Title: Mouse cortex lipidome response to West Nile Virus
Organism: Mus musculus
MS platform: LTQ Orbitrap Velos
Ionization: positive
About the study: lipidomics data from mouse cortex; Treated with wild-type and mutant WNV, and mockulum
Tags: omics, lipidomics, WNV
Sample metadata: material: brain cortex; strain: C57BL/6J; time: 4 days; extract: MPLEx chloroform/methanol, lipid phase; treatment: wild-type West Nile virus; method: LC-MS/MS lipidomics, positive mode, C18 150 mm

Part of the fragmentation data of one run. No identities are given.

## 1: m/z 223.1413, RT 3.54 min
121.0456 (7)  123.0817 (7)  133.1569 (4)  145.0269 (4)  149.0161 (11)  153.0755 (5)  165.1531 (6)  177.0387 (100)  179.1096 (5)  194.0410 (4)  195.1585 (9)  205.1378 (92)  207.0044 (33)

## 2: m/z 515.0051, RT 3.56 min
365.1722 (8)  366.9505 (10)  381.0648 (14)  382.9666 (8)  395.0961 (15)  413.9761 (10)  418.0381 (9)  419.1192 (8)  433.0371 (7)  452.9106 (24)  459.4804 (7)  466.0251 (12)  469.1989 (7)  470.9899 (13)  474.9635 (12)  478.9555 (6)  482.1923 (12)  483.3146 (7)  495.2176 (10)  496.8934 (50)  498.0838 (100)  505.7964 (12)

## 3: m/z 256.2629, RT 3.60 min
135.1471 (8)  136.9898 (5)  139.0546 (5)  140.0859 (5)  148.1016 (4)  150.1028 (9)  153.0434 (5)  155.1260 (6)  164.0900 (10)  172.1975 (18)  176.0008 (6)  178.1288 (6)  193.1042 (6)  196.0643 (9)  196.9249 (4)  198.0782 (9)  212.0624 (7)  214.0556 (5)  220.1127 (20)  228.2515 (12)  238.1158 (100)  239.1353 (70)

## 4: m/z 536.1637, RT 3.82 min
147.0651 (7)  149.0444 (76)  167.0550 (16)  221.0837 (15)  223.0628 (8)  225.0418 (8)  239.0944 (5)  281.0503 (82)  299.0607 (100)  326.9642 (9)  341.0162 (7)  344.9752 (36)  359.0283 (11)  415.0350 (19)

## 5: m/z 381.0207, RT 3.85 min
363.2741 (100)

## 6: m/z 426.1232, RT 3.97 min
158.9297 (100)  290.0811 (12)  291.0995 (10)  294.2570 (12)  305.2548 (6)  306.1072 (13)  307.0445 (5)  327.2601 (7)  337.1111 (9)  363.2283 (6)  366.2765 (7)  376.2523 (8)  381.2424 (14)  382.1928 (9)  390.0330 (15)  391.2732 (13)  393.3558 (25)  394.2554 (36)  407.2213 (13)  408.1879 (71)  409.2219 (81)  410.2474 (8)

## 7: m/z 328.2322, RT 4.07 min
98.9837 (14)  110.9911 (6)  133.0855 (68)  177.1116 (24)  186.9116 (7)  195.1235 (8)  196.0000 (10)  196.0198 (46)  196.9843 (8)  201.1350 (5)  201.8140 (6)  215.1380 (18)  218.0285 (5)  226.8853 (11)  239.1473 (8)  277.8651 (6)  283.1738 (100)

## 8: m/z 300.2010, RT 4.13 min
139.1241 (8)  168.2169 (12)  194.2030 (10)  196.1301 (12)  199.0907 (8)  213.0427 (8)  215.1456 (7)  226.1070 (11)  237.0566 (8)  240.2317 (15)  241.1336 (33)  242.1889 (14)  245.9332 (9)  254.1733 (9)  255.1027 (60)  259.1653 (7)  264.1968 (11)  268.1521 (36)  269.1698 (10)  271.9935 (9)  282.2263 (100)  283.1349 (90)

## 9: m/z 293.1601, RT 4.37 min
123.0998 (4)  137.0051 (44)  180.1897 (6)  193.0457 (58)  202.0927 (8)  204.2311 (4)  234.1423 (9)  235.1241 (8)  237.1084 (5)  247.2093 (7)  250.0273 (5)  257.1628 (6)  258.1712 (15)  275.0691 (100)  276.1411 (45)

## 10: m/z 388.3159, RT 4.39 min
221.0223 (7)  289.2287 (4)  294.3115 (6)  312.1740 (14)  325.1276 (9)  330.3093 (100)  343.2810 (23)  356.2256 (8)  370.2028 (31)  371.2405 (23)

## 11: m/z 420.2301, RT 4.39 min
166.0414 (8)  167.0441 (6)  171.1481 (7)  206.0719 (6)  231.0668 (5)  245.0830 (14)  249.0778 (22)  249.1146 (61)  250.1180 (100)  263.0941 (18)  275.0926 (4)  361.9890 (7)  384.1821 (26)  385.1676 (24)  402.1934 (91)  420.2319 (69)

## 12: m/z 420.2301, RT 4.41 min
127.0603 (5)  171.0783 (5)  249.0290 (26)  250.0507 (34)  262.9972 (21)  275.2377 (5)  276.1426 (6)  293.1558 (4)  294.1745 (5)  357.1395 (13)  362.0909 (7)  375.2941 (13)  384.2075 (17)  388.2293 (6)  402.1624 (100)  403.1387 (14)

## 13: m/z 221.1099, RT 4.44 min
62.0904 (9)  81.0910 (13)  93.1068 (13)  99.0260 (9)  102.0722 (32)  107.1317 (10)  119.0879 (6)  125.0019 (29)  147.0360 (20)  157.0792 (11)  161.0888 (51)  163.1418 (20)  165.0231 (6)  175.1955 (23)  179.1468 (21)  184.2073 (14)  185.0385 (16)  193.0255 (22)  202.1764 (15)  203.2124 (92)  204.0906 (100)

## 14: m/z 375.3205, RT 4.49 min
154.1222 (5)  155.1059 (4)  165.0727 (5)  171.1486 (6)  172.1325 (4)  172.1515 (5)  204.0567 (12)  205.0600 (15)  216.0963 (5)  217.1004 (5)  233.0833 (67)  234.0868 (100)  257.1311 (5)  307.1722 (9)  358.1783 (6)

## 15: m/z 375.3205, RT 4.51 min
172.0388 (100)  212.1530 (26)  216.1410 (5)  217.1129 (4)  233.0158 (6)  294.1860 (78)  307.2234 (9)  312.1862 (53)  330.1826 (14)  357.1988 (25)  358.1222 (4)

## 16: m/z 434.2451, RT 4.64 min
98.9840 (35)  208.9525 (5)  210.9495 (7)  231.0674 (7)  245.0831 (9)  249.0781 (16)  249.1147 (6)  250.1181 (8)  263.0937 (26)  398.1980 (28)  399.1828 (16)  416.2087 (100)  434.2487 (83)

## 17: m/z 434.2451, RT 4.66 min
245.0805 (5)  263.0262 (29)  320.9358 (4)  321.8710 (7)  322.9047 (8)  389.2290 (6)  398.1385 (16)  416.1830 (100)

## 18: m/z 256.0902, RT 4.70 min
206.9545 (10)  210.9351 (31)  220.1698 (7)  224.0759 (6)  225.0202 (17)  237.0272 (23)  238.0198 (100)  239.0991 (21)

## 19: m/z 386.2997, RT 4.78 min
184.9150 (6)  199.0823 (4)  221.1317 (6)  241.1774 (5)  242.1628 (6)  255.0450 (5)  284.2353 (7)  286.1297 (10)  305.2195 (9)  309.0952 (4)  310.3510 (5)  323.1443 (23)  328.2954 (32)  340.0845 (18)  341.1708 (37)  342.1375 (6)  343.0075 (6)  350.2955 (36)  351.2155 (14)  354.2642 (7)  368.2584 (100)  369.2569 (27)

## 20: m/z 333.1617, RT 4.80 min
137.0746 (13)  159.1949 (6)  176.9434 (9)  193.1183 (9)  202.0917 (11)  221.1139 (67)  233.2760 (10)  235.2621 (10)  237.1104 (15)  248.1831 (13)  255.0104 (55)  269.9591 (19)  273.2048 (33)  280.0258 (6)  288.1715 (15)  289.0423 (11)  290.2386 (22)  291.2355 (53)  297.2491 (14)  300.9963 (7)  315.2260 (100)  316.1824 (10)

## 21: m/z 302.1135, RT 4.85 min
90.0625 (56)  128.0233 (51)  140.9160 (48)  192.8124 (63)  199.9975 (60)  221.1105 (73)  255.7670 (58)  279.0997 (56)  284.1655 (100)  288.0532 (75)

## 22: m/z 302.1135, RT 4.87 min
138.1052 (14)  159.0153 (13)  171.8557 (23)  182.9942 (21)  184.1826 (24)  198.0452 (7)  199.1965 (20)  202.1386 (11)  221.2678 (12)  222.8381 (11)  239.1843 (16)  239.9514 (11)  241.1113 (26)  243.2041 (39)  256.9808 (76)  266.1924 (19)  269.2084 (9)  270.1100 (40)  273.1759 (11)  284.1698 (77)  285.2708 (100)  286.3227 (23)

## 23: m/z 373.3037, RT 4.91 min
154.1220 (5)  171.1487 (12)  187.0960 (5)  202.0412 (8)  204.0567 (26)  233.0833 (100)  290.0935 (7)  357.1716 (9)

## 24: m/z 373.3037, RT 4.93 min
172.1870 (5)  187.0994 (12)  210.0616 (6)  227.2780 (6)  228.1292 (4)  233.0385 (14)  290.1398 (12)  292.2382 (23)  310.1851 (45)  328.2068 (100)  329.1449 (4)  338.3007 (6)  341.1521 (6)  355.2725 (28)  356.1889 (17)  357.0376 (10)

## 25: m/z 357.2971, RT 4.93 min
90.1106 (5)  100.0148 (4)  115.0386 (100)  128.9526 (12)  133.0482 (9)  144.9265 (13)  170.1169 (9)  187.1258 (17)  221.1108 (6)  287.0077 (10)  305.2010 (11)  308.2722 (5)  322.2257 (7)  323.2060 (5)  340.1452 (18)  340.2341 (7)

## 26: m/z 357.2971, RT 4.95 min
115.0506 (38)  132.9401 (17)  187.0658 (19)  226.2221 (5)  227.1216 (21)  243.3027 (8)  245.1966 (100)  247.1700 (5)  269.0910 (10)  276.2601 (12)  294.2011 (76)  301.0960 (5)  307.2243 (7)  310.3854 (6)  311.2853 (17)  312.2463 (18)  313.0482 (8)  321.2229 (12)  329.1682 (7)  339.1878 (76)  340.1657 (51)  340.8694 (7)

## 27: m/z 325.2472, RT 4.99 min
255.1505 (11)  272.1527 (26)  273.1610 (15)  290.1702 (100)  291.1234 (11)  307.2130 (41)  308.1625 (72)

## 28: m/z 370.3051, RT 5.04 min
92.9353 (10)  107.9665 (12)  110.0574 (10)  128.9531 (30)  136.0619 (11)  205.9733 (13)  214.8770 (13)  291.7805 (13)  320.2414 (14)  328.0801 (100)  336.8017 (12)  341.6700 (11)

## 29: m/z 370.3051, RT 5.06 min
224.1833 (6)  238.1654 (8)  265.1942 (9)  266.2552 (6)  267.1761 (6)  284.3540 (10)  284.9732 (5)  289.2803 (17)  307.2733 (23)  311.3136 (8)  312.1720 (6)  317.2544 (6)  324.2083 (16)  325.1665 (100)  328.1543 (22)  334.1040 (9)  335.2534 (18)  338.2047 (20)  342.2337 (5)  352.2208 (94)  353.2298 (34)  361.8047 (5)

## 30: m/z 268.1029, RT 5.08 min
135.9544 (100)  250.0695 (19)  251.2057 (18)

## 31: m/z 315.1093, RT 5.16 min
128.1225 (47)  129.1252 (29)  130.1323 (5)  186.1384 (28)  187.2339 (33)  188.1335 (22)  202.0903 (5)  206.0873 (9)  209.1141 (6)  213.2234 (6)  216.1046 (17)  233.1484 (7)  241.1861 (8)  252.2251 (9)  255.2086 (11)  260.2218 (19)  271.0098 (12)  279.1382 (7)  280.2560 (14)  287.1283 (5)  297.2599 (100)  298.3130 (30)

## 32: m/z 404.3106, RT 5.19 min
95.0855 (9)  97.0636 (5)  128.9528 (11)  137.0451 (9)  168.1028 (6)  185.1279 (9)  206.0721 (15)  218.0743 (6)  221.1099 (5)  222.0668 (5)  233.0830 (43)  247.0986 (41)  248.0826 (5)  259.2047 (14)  276.2336 (12)  277.2157 (13)  321.1353 (18)  360.2124 (8)  369.1744 (9)  386.1986 (100)  386.2797 (13)  387.1854 (11)

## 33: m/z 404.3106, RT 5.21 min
172.1338 (10)  183.0733 (4)  185.0542 (82)  199.2466 (8)  212.1538 (7)  228.2305 (14)  247.1093 (26)  276.1755 (100)  294.1709 (48)  323.2120 (15)  341.1765 (51)  346.2677 (5)  359.1692 (70)  386.2253 (90)  387.3224 (19)

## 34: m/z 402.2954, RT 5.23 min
105.0980 (42)  128.9537 (82)  147.1564 (42)  157.9685 (43)  159.1882 (43)  233.0845 (69)  308.7821 (45)  318.1737 (42)  383.3276 (67)  384.3307 (75)  385.1640 (100)

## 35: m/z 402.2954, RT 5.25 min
274.2119 (6)  292.1951 (5)  303.3371 (4)  304.3333 (10)  321.2195 (7)  339.1953 (79)  357.1592 (100)  366.3005 (5)  384.1618 (17)  385.1836 (11)

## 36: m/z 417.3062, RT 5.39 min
227.1788 (14)  249.0606 (13)  275.1211 (15)  293.1769 (15)  294.2921 (10)  314.8786 (20)  329.2689 (10)  332.2003 (28)  332.9080 (12)  336.2546 (15)  339.9270 (12)  341.2309 (14)  354.1476 (29)  357.2979 (14)  359.2235 (100)  360.1215 (41)  361.2184 (13)  372.3665 (89)  373.1362 (16)  385.2391 (39)  399.2637 (96)  400.2336 (72)

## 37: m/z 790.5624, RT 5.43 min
605.5818 (100)  649.5897 (26)  703.4553 (6)  747.5160 (19)

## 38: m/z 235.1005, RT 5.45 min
133.0842 (6)  139.9627 (23)  152.0298 (41)  170.1287 (14)  175.1405 (9)  179.1624 (9)  189.1597 (19)  193.1046 (12)  199.1139 (6)  204.1363 (6)  206.0116 (100)  207.1888 (12)  208.0782 (8)  217.0910 (81)  218.1695 (26)

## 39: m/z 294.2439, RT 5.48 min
156.0561 (9)  170.0749 (16)  196.2525 (4)  210.1819 (9)  224.1995 (4)  241.1438 (8)  259.1947 (20)  276.2187 (82)  277.2103 (100)

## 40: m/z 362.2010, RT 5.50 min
157.0600 (5)  159.1819 (5)  206.0197 (8)  223.2082 (5)  279.0597 (100)  344.2256 (6)  345.1409 (83)

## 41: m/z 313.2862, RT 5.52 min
128.0423 (97)  142.0621 (39)  169.1736 (7)  171.0729 (73)  172.0292 (24)  185.1840 (5)  186.0698 (100)  295.1053 (7)  296.2360 (4)

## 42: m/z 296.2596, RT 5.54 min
243.1266 (5)  261.1848 (10)  278.1667 (31)  279.1898 (100)

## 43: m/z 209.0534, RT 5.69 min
126.9731 (36)  140.9048 (8)  165.0750 (8)  167.1169 (7)  180.9989 (100)  191.1195 (14)  192.1730 (10)

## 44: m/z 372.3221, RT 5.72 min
111.0438 (50)  129.0543 (65)  221.1103 (93)  354.3009 (100)

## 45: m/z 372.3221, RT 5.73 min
129.0300 (22)  147.0497 (16)  148.0618 (8)  221.0359 (7)  241.2267 (10)  242.1864 (30)  259.1764 (32)  260.1051 (51)  286.9815 (6)  290.1950 (11)  291.0409 (7)  296.2570 (69)  309.2317 (44)  312.2114 (6)  314.3106 (14)  327.2141 (100)  328.6527 (7)  336.1538 (9)  340.1724 (7)  354.2223 (62)  355.2486 (26)  356.1172 (60)

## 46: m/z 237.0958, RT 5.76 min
96.0540 (8)  97.1167 (8)  149.0627 (9)  153.9486 (11)  156.9000 (4)  170.1083 (7)  178.9287 (7)  181.1808 (5)  194.9843 (100)  199.0983 (5)  208.1324 (19)  209.0914 (6)  219.0957 (88)

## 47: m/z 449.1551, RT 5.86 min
128.9528 (30)  206.0736 (33)  233.0830 (45)  249.1140 (34)  260.9904 (22)  313.7211 (15)  337.0225 (44)  393.0840 (100)  431.2229 (19)  437.0262 (15)

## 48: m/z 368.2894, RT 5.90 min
166.0570 (7)  194.0678 (100)  210.1527 (12)  224.0634 (90)  225.1186 (13)  227.2142 (10)  234.1557 (8)  238.1394 (32)  254.2139 (11)  268.0926 (45)  283.1941 (8)  294.1397 (7)  305.1943 (8)  310.0630 (24)  315.2581 (9)  322.1433 (10)  323.1161 (26)  326.3478 (6)  332.2952 (7)  336.2664 (32)  350.2353 (93)  351.2645 (89)

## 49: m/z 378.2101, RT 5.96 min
171.1127 (9)  173.1625 (9)  208.0175 (10)  249.0969 (5)  251.0805 (9)  293.0961 (9)  294.1249 (25)  295.1155 (92)  360.1934 (46)  361.1672 (100)

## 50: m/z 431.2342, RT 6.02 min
98.9841 (38)  130.0318 (2)  208.9524 (6)  210.9495 (3)  221.1101 (20)  431.2352 (100)

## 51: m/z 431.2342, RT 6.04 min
208.8791 (9)  210.9595 (4)  221.0930 (7)  318.9040 (41)  320.8919 (88)  413.2787 (7)  431.2334 (100)

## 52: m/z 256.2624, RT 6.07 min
179.0447 (5)  200.1470 (27)  209.0016 (41)  238.0193 (100)  239.1509 (7)

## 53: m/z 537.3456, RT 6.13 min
149.0446 (89)  150.0427 (19)  167.0549 (21)  207.0571 (13)  209.0535 (19)  213.1381 (7)  221.0848 (17)  222.0851 (14)  223.0632 (24)  224.0828 (33)  226.0797 (40)  281.0502 (87)  282.0506 (89)  299.0610 (96)  300.0615 (100)  341.0157 (12)  342.0175 (12)  344.9760 (21)  345.9750 (28)  360.0264 (17)  415.0343 (15)  416.0362 (81)

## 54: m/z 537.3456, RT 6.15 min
207.0638 (7)  223.9863 (79)  226.0442 (31)  278.1515 (4)  281.0642 (10)  282.0139 (12)  294.2948 (10)  296.2279 (23)  314.2936 (7)  474.3733 (10)  479.4172 (14)  504.1385 (34)  519.2875 (22)  520.1472 (100)  521.0798 (4)

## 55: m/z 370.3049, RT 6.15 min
95.0851 (6)  128.9539 (12)  144.0927 (6)  153.0797 (7)  184.1699 (7)  195.0356 (13)  239.7910 (8)  318.0556 (7)  318.2188 (9)  328.0807 (41)  334.2345 (100)  340.0030 (31)  353.2483 (18)

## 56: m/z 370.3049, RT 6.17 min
241.1736 (9)  252.2071 (8)  253.2462 (7)  266.0053 (10)  270.2533 (6)  282.2115 (20)  284.9733 (10)  289.2450 (9)  294.3411 (19)  305.3462 (5)  306.3044 (8)  307.1700 (33)  309.2636 (6)  310.3239 (6)  325.1717 (51)  326.0077 (11)  328.0966 (46)  334.2842 (100)  335.2582 (10)  338.2754 (5)  352.2819 (46)  353.3330 (84)

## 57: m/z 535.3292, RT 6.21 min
152.1584 (9)  206.9841 (15)  224.0306 (100)  226.0546 (41)  281.0226 (32)  292.3053 (29)  294.2436 (65)  310.3331 (20)  312.1696 (24)  334.3459 (12)  450.2809 (9)  477.3228 (47)  488.5380 (11)  490.4431 (19)  492.0221 (12)  497.2184 (12)  499.3455 (22)  503.1130 (85)  516.7177 (24)  517.3824 (72)  518.5583 (84)  519.2666 (53)

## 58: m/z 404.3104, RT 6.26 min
157.1328 (5)  206.0727 (9)  221.1101 (5)  233.0833 (54)  234.0870 (37)  247.0988 (33)  248.0832 (6)  259.2043 (7)  276.2310 (4)  277.2155 (5)  321.1352 (16)  369.1718 (9)  375.2023 (19)  386.1985 (100)  387.1805 (18)

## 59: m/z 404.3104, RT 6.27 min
172.1470 (6)  185.0133 (14)  212.0413 (10)  228.0168 (19)  232.9659 (16)  233.9684 (18)  247.0073 (23)  276.1828 (52)  294.1746 (17)  321.1259 (6)  323.2008 (8)  341.2085 (26)  358.0318 (5)  359.1940 (100)  375.0847 (10)  386.1530 (76)  387.1750 (18)

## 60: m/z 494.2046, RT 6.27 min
90.1276 (5)  124.9370 (5)  205.0762 (4)  224.9887 (6)  257.0307 (4)  337.0197 (12)  393.0845 (100)  413.3129 (5)  449.1438 (11)
